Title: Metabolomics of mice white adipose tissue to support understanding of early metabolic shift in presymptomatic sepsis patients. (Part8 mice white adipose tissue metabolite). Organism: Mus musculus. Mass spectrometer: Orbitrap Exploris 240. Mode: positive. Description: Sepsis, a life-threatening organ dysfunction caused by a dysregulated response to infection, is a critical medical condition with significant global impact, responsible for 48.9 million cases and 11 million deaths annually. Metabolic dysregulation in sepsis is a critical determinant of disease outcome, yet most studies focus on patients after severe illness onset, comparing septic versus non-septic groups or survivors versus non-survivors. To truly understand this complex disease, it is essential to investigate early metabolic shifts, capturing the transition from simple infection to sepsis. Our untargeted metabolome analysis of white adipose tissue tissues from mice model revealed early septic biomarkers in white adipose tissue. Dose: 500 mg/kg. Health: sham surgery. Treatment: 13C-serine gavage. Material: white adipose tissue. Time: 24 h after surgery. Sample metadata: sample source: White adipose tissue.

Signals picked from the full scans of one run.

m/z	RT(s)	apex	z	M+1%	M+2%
139.112	427	1.4e5	-	-	-
229.107	427	1.3e5	-	-	-
386.275	427	1.2e5	-	-	-
263.889	427	1.1e5	-	-	-
769.336	427	1.0e5	-	-	-
228.232	427	9.1e4	-	-	-
211.095	427	6.8e4	-	-	-
481.400	428	4.8e5	-	-	-
452.748	428	2.8e5	-	-	-
306.155	428	2.6e5	-	-	-
343.136	428	1.9e5	-	-	-
88.968	428	1.5e5	-	-	-
259.202	428	1.3e5	-	-	-
303.144	428	1.1e5	-	-	-
280.238	428	5.0e5	-	-	-
184.133	428	3.6e5	-	-	-
846.064	428	2.5e5	-	-	-
752.387	428	2.1e5	-	-	-
449.276	428	1.9e5	-	-	-
564.280	428	1.8e5	-	-	-
769.424	428	1.6e5	-	-	-
133.086	428	1.2e5	-	-	-
229.143	429	5.6e5	-	-	-
335.134	429	5.3e5	-	-	-
373.090	429	4.6e5	-	-	-
301.162	429	4.2e5	-	-	-
724.040	429	3.1e5	-	-	-
832.146	429	2.8e5	-	-	-
269.136	429	2.5e5	-	-	-
128.107	429	2.1e5	-	-	-
164.984	429	1.8e5	-	-	-
87.080	429	1.4e5	-	-	-
246.170	429	1.3e5	-	-	-
130.963	429	1.2e5	-	-	-
149.096	429	1.2e5	-	-	-
821.592	429	9.7e4	-	-	-
239.127	429	7.9e4	-	-	-
366.176	430	5.7e5	-	-	-
392.254	430	4.7e5	-	-	-
241.141	430	3.8e5	-	-	-
163.977	430	2.5e5	-	-	-
186.149	430	2.5e5	-	-	-
137.096	430	2.4e5	-	-	-
119.085	430	1.2e5	-	-	-
810.435	430	9.8e4	-	-	-
287.149	430	9.1e4	-	-	-
577.367	430	7.1e5	2	55	-
169.122	430	4.0e5	-	-	-
865.472	430	3.9e5	3	117	-
173.117	430	3.4e5	-	-	-
149.023	430	3.0e5	-	-	-
81.070	430	2.3e5	-	-	-
168.138	430	2.3e5	-	-	-
299.149	430	2.1e5	-	-	-
90.977	430	1.9e5	-	-	-
187.133	430	1.8e5	-	-	-
304.894	430	1.6e5	-	-	-
135.080	430	1.4e5	-	-	-
141.102	430	1.1e5	-	-	-
756.876	430	1.0e5	-	-	-
159.982	430	8.4e4	-	-	-
599.380	431	6.3e5	-	-	-
107.085	431	5.2e5	-	-	-
223.130	431	5.1e5	-	-	-
647.849	431	4.7e5	-	-	-
195.099	431	2.7e5	-	-	-
163.075	431	2.6e5	-	-	-
358.270	431	2.0e5	-	-	-
191.104	431	1.7e5	-	-	-
205.988	431	1.1e5	-	-	-
756.753	432	1.8e5	3	75	-
621.394	432	3.9e5	-	-	-
843.223	432	2.7e5	-	-	-
842.969	432	2.7e5	2	90	-
382.837	432	1.2e5	-	-	-
99.080	432	1.2e5	-	-	-
205.086	432	9.0e4	-	-	-
257.137	432	8.9e4	-	-	-
203.080	432	7.4e4	-	-	-
273.167	433	5.4e5	-	-	-
643.407	433	3.9e5	-	-	-
945.032	433	3.6e5	2	167	-
117.091	433	3.4e5	-	-	-
207.159	433	2.9e5	-	-	-
434.275	433	2.5e5	-	-	-
760.824	433	1.9e5	-	-	-
175.133	433	1.7e5	-	-	-
322.915	433	1.3e5	-	-	-
876.863	433	1.2e5	-	-	-
255.122	433	1.2e5	-	-	-
287.222	433	9.7e4	-	-	-
102.091	433	8.9e4	-	-	-
290.160	433	8.3e4	-	-	-
123.055	433	7.3e4	-	-	-
756.228	434	7.2e5	1	62	-
945.283	434	6.1e5	2	90	-
207.099	434	1.7e5	-	-	-
215.128	434	1.7e5	-	-	-
116.986	434	1.4e5	-	-	-
118.979	434	1.3e5	-	-	-
121.101	434	1.2e5	-	-	-
173.961	434	1.2e5	-	-	-
225.149	434	1.1e5	-	-	-
199.169	434	1.1e5	-	-	-
180.102	434	9.1e4	-	-	-
163.112	434	8.9e4	-	-	-
279.159	434	8.7e4	-	-	-
127.112	434	8.5e4	-	-	-
233.175	434	8.3e4	-	-	-
419.316	434	7.9e4	-	-	-
333.300	434	7.8e4	-	-	-
476.307	434	6.8e4	-	-	-
101.060	434	3.0e5	-	-	-
687.433	434	2.5e5	-	-	-
782.513	434	2.2e5	-	-	-
235.154	434	1.6e5	-	-	-
131.107	434	1.5e5	-	-	-
869.458	434	1.4e5	-	-	-
199.094	435	7.9e5	-	-	-
127.015	435	6.2e5	-	-	-
865.449	435	4.2e5	2	78	-
121.050	435	4.2e5	-	-	-
98.984	435	3.5e5	-	-	-
865.198	435	2.8e5	-	-	-
258.133	435	1.3e5	-	-	-
295.211	435	9.6e4	-	-	-
178.086	435	5.8e5	-	-	-
791.922	435	2.9e5	-	-	-
791.420	435	1.6e5	-	-	-
336.165	436	4.0e5	-	-	-
181.071	436	3.7e5	-	-	-
163.060	436	3.6e5	-	-	-
791.671	436	2.6e5	-	-	-
193.122	436	1.6e5	-	-	-
88.022	437	6.9e5	-	-	-
151.112	437	5.4e5	-	-	-
133.101	437	4.1e5	-	-	-
93.070	437	2.7e5	-	-	-
142.123	437	2.1e5	-	-	-
171.102	438	7.8e5	-	-	-
217.143	438	4.5e5	-	-	-
202.144	438	3.8e5	-	-	-
123.117	438	3.3e5	-	-	-
195.099	440	6.1e5	-	-	-
751.845	440	5.2e5	-	-	-
173.117	440	5.1e5	-	-	-
83.086	440	5.0e5	-	-	-
732.824	440	6.5e5	-	-	-
793.269	440	3.4e5	-	-	-
195.138	440	3.1e5	-	-	-
803.736	442	2.9e5	-	-	-
771.393	443	6.6e5	-	-	-
165.127	444	4.7e5	-	-	-
925.694	444	4.0e5	-	-	-
85.065	444	3.7e5	-	-	-
225.043	444	7.0e5	-	-	-
119.085	444	6.0e5	-	-	-
113.096	444	4.5e5	-	-	-
187.133	446	3.8e5	-	-	-
828.391	446	5.7e5	-	-	-
766.954	447	4.9e5	-	-	-
219.138	447	3.4e5	-	-	-
151.112	447	2.2e5	-	-	-
796.449	448	7.1e5	-	-	-
225.110	448	2.9e5	-	-	-
211.133	449	2.4e5	-	-	-
163.112	450	7.7e5	-	-	-
255.157	450	6.0e5	-	-	-
775.433	450	5.2e5	-	-	-
646.362	450	4.9e5	-	-	-
963.542	450	3.9e5	-	-	-
195.100	451	2.9e5	-	-	-
101.060	452	3.4e5	-	-	-
293.196	452	4.5e5	-	-	-
304.176	452	2.4e5	-	-	-
215.128	452	2.0e5	-	-	-
88.022	453	4.4e5	-	-	-
100.076	453	2.2e5	-	-	-
249.112	454	3.7e5	-	-	-
895.208	454	2.6e5	-	-	-
813.917	454	1.9e5	-	-	-
101.096	454	1.7e5	-	-	-
197.151	455	7.3e5	-	-	-
109.065	455	6.3e5	-	-	-
83.085	455	4.1e5	-	-	-
209.117	455	3.9e5	-	-	-
151.112	455	3.8e5	-	-	-
74.060	455	1.8e5	-	-	-
268.188	455	7.5e5	-	-	-
179.143	455	3.0e5	-	-	-
833.213	455	1.9e5	-	-	-
183.078	455	1.5e5	-	-	-
728.445	456	4.8e5	-	-	-
417.265	457	4.8e5	-	-	-
185.117	457	4.1e5	-	-	-
439.278	457	8.0e5	-	-	-
99.044	457	5.9e5	-	-	-
238.178	457	4.8e5	-	-	-
225.110	457	4.0e5	-	-	-
217.143	457	3.7e5	-	-	-
215.164	457	2.3e5	-	-	-
227.164	457	2.2e5	-	-	-
223.169	457	1.6e5	-	-	-
461.291	458	7.9e5	2	46	-
213.149	458	3.0e5	-	-	-
527.330	459	7.9e5	2	55	-
163.039	459	1.9e5	-	-	-
179.064	459	1.3e5	-	-	-
820.053	459	6.7e5	-	-	-
549.343	459	6.3e5	-	-	-
571.357	459	5.6e5	-	-	-
193.121	459	1.6e5	-	-	-
683.378	460	6.9e5	3	104	-
819.852	460	5.7e5	-	-	-
187.133	460	5.5e5	-	-	-
683.879	460	5.0e5	-	-	-
820.253	460	5.0e5	-	-	-
245.115	460	4.4e5	-	-	-
137.096	460	3.7e5	-	-	-
209.115	460	3.6e5	-	-	-
201.148	460	3.5e5	-	-	-
819.655	460	2.3e5	-	-	-
196.170	460	1.7e5	-	-	-
315.134	461	6.8e5	-	-	-
144.138	461	6.4e5	-	-	-
337.116	461	6.2e5	-	-	-
169.122	461	3.3e5	-	-	-
271.190	461	2.8e5	-	-	-
173.117	461	2.5e5	-	-	-
256.191	461	2.4e5	-	-	-
311.183	461	2.2e5	-	-	-
231.159	461	2.0e5	-	-	-
353.266	461	2.0e5	-	-	-
308.900	461	1.6e5	-	-	-
261.110	461	3.6e5	-	-	-
239.128	461	3.1e5	-	-	-
153.127	461	2.7e5	-	-	-
536.406	461	2.4e5	-	-	-
117.091	462	2.1e5	-	-	-
139.112	462	2.1e5	-	-	-
682.290	463	3.1e5	-	-	-
273.110	463	6.3e5	-	-	-
267.196	463	5.0e5	-	-	-
200.165	463	4.8e5	-	-	-
259.190	463	2.6e5	-	-	-
381.298	463	2.3e5	-	-	-
281.173	463	2.0e5	-	-	-
480.280	463	1.5e5	-	-	-
529.385	464	7.1e5	-	-	-
339.054	464	5.6e5	-	-	-
192.138	465	6.3e5	-	-	-
199.180	465	4.2e5	-	-	-
97.101	465	4.7e5	-	-	-
287.149	465	4.3e5	-	-	-
246.222	465	4.2e5	-	-	-
203.086	465	3.9e5	-	-	-
90.977	465	3.5e5	-	-	-
121.101	465	2.5e5	-	-	-
165.091	465	2.0e5	-	-	-
227.212	466	7.9e5	-	-	-
95.085	466	6.2e5	-	-	-
236.136	466	4.6e5	-	-	-
133.101	466	3.4e5	-	-	-
236.907	466	3.2e5	-	-	-
85.065	466	3.0e5	-	-	-
210.185	466	2.8e5	-	-	-
151.148	466	2.7e5	-	-	-
129.091	466	2.7e5	-	-	-
821.517	467	5.4e5	-	-	-
821.747	467	4.5e5	-	-	-
127.112	467	4.4e5	-	-	-
658.287	467	4.0e5	-	-	-
241.178	467	6.3e5	-	-	-
255.159	467	5.3e5	-	-	-
314.850	467	3.8e5	-	-	-
221.154	467	2.9e5	-	-	-
859.607	467	2.6e5	-	-	-
123.080	467	2.3e5	-	-	-
195.138	468	5.9e5	-	-	-
617.356	468	5.4e5	-	-	-
217.144	468	3.3e5	-	-	-
255.195	468	2.7e5	-	-	-
450.824	468	1.7e5	-	-	-
259.130	469	6.0e5	-	-	-
175.112	469	6.6e5	-	-	-
215.164	469	5.2e5	-	-	-
191.164	469	4.8e5	-	-	-
115.112	469	2.7e5	-	-	-
237.079	470	6.4e5	-	-	-
264.056	470	5.4e5	-	-	-
265.053	470	3.9e5	-	-	-
207.032	470	3.8e5	-	-	-
183.138	470	3.5e5	-	-	-
859.685	470	3.0e5	-	-	-
239.059	470	2.5e5	-	-	-
229.143	470	1.7e5	-	-	-
173.117	470	1.4e5	-	-	-
240.196	471	6.0e5	-	-	-
241.141	471	5.7e5	-	-	-
201.148	471	4.4e5	-	-	-
442.337	471	2.5e5	-	-	-
251.164	471	1.6e5	-	-	-
226.951	471	1.5e5	-	-	-
237.157	471	7.7e5	-	-	-
308.170	471	6.1e5	-	-	-
237.147	471	4.1e5	-	-	-
100.076	471	3.1e5	-	-	-
137.133	471	3.0e5	-	-	-
185.154	471	2.2e5	-	-	-
99.044	471	2.0e5	-	-	-
317.243	472	7.3e5	-	-	-
102.091	472	3.5e5	-	-	-
281.174	472	2.2e5	-	-	-
153.127	472	1.7e5	-	-	-
215.093	472	1.3e5	-	-	-
193.122	472	1.2e5	-	-	-
685.436	473	1.8e5	-	-	-
90.091	473	1.5e5	-	-	-
69.045	473	6.4e5	-	-	-
350.987	473	6.3e5	-	-	-
348.990	473	5.7e5	-	-	-
176.989	473	5.4e5	-	-	-
98.984	473	5.1e5	-	-	-
254.994	473	4.6e5	-	-	-
268.238	473	1.9e5	-	-	-
186.149	473	1.6e5	-	-	-
392.228	474	6.0e5	-	-	-
244.206	474	4.0e5	-	-	-
227.127	474	1.8e5	-	-	-
167.143	474	1.3e5	-	-	-
223.117	475	1.8e5	-	-	-
304.894	475	4.0e5	-	-	-
308.186	475	3.8e5	-	-	-
415.211	475	2.6e5	-	-	-
253.143	475	1.9e5	-	-	-
231.138	475	1.5e5	-	-	-
100.112	475	1.2e5	-	-	-
202.180	476	7.6e5	-	-	-
266.139	476	7.0e5	-	-	-
210.185	476	2.1e5	-	-	-
248.128	476	2.1e5	-	-	-
179.143	476	1.9e5	-	-	-
177.993	476	1.1e5	-	-	-
242.211	477	5.5e5	-	-	-
264.873	477	2.4e5	-	-	-
264.194	477	2.2e5	-	-	-
183.174	477	1.6e5	-	-	-
181.159	477	1.5e5	-	-	-
176.972	477	1.3e5	-	-	-
141.091	477	1.2e5	-	-	-
135.117	477	1.2e5	-	-	-
130.159	477	2.4e5	-	-	-
286.201	477	1.5e5	-	-	-
263.164	478	3.2e5	-	-	-
283.190	478	1.4e5	-	-	-
803.303	478	1.3e5	-	-	-
97.101	479	5.9e5	-	-	-
179.107	479	4.4e5	-	-	-
396.274	479	3.0e5	-	-	-
217.143	479	2.5e5	-	-	-
311.185	479	2.4e5	-	-	-
269.174	479	2.1e5	-	-	-
163.075	479	1.7e5	-	-	-
803.155	479	1.7e5	-	-	-
71.086	479	1.4e5	-	-	-
99.080	479	1.2e5	-	-	-
203.107	479	1.2e5	-	-	-
175.148	479	1.0e5	-	-	-
177.127	479	8.0e5	-	-	-
135.080	479	5.0e5	-	-	-
309.204	479	4.5e5	-	-	-
427.317	479	4.2e5	-	-	-
187.148	479	3.5e5	-	-	-
277.179	479	3.5e5	-	-	-
205.159	479	3.2e5	-	-	-
207.174	479	2.0e5	-	-	-
245.151	479	1.4e5	-	-	-
161.132	479	1.3e5	-	-	-
476.306	479	9.4e4	-	-	-
240.196	480	2.3e5	-	-	-
263.889	480	1.3e5	-	-	-
251.070	480	1.1e5	-	-	-
376.298	480	5.4e5	-	-	-
213.149	480	3.2e5	-	-	-
313.077	480	1.6e5	-	-	-
139.112	480	1.6e5	-	-	-
521.657	480	1.5e5	-	-	-
115.075	480	1.4e5	-	-	-
283.175	480	1.3e5	-	-	-
281.211	480	1.3e5	-	-	-
247.227	480	9.6e4	-	-	-
228.268	481	8.0e5	-	-	-
285.206	481	3.3e5	-	-	-
534.291	481	3.0e5	-	-	-
241.143	481	2.5e5	-	-	-
307.188	481	2.4e5	-	-	-
339.214	481	2.1e5	-	-	-
115.039	481	1.2e5	-	-	-
500.379	481	1.2e5	-	-	-
239.201	481	9.7e4	-	-	-
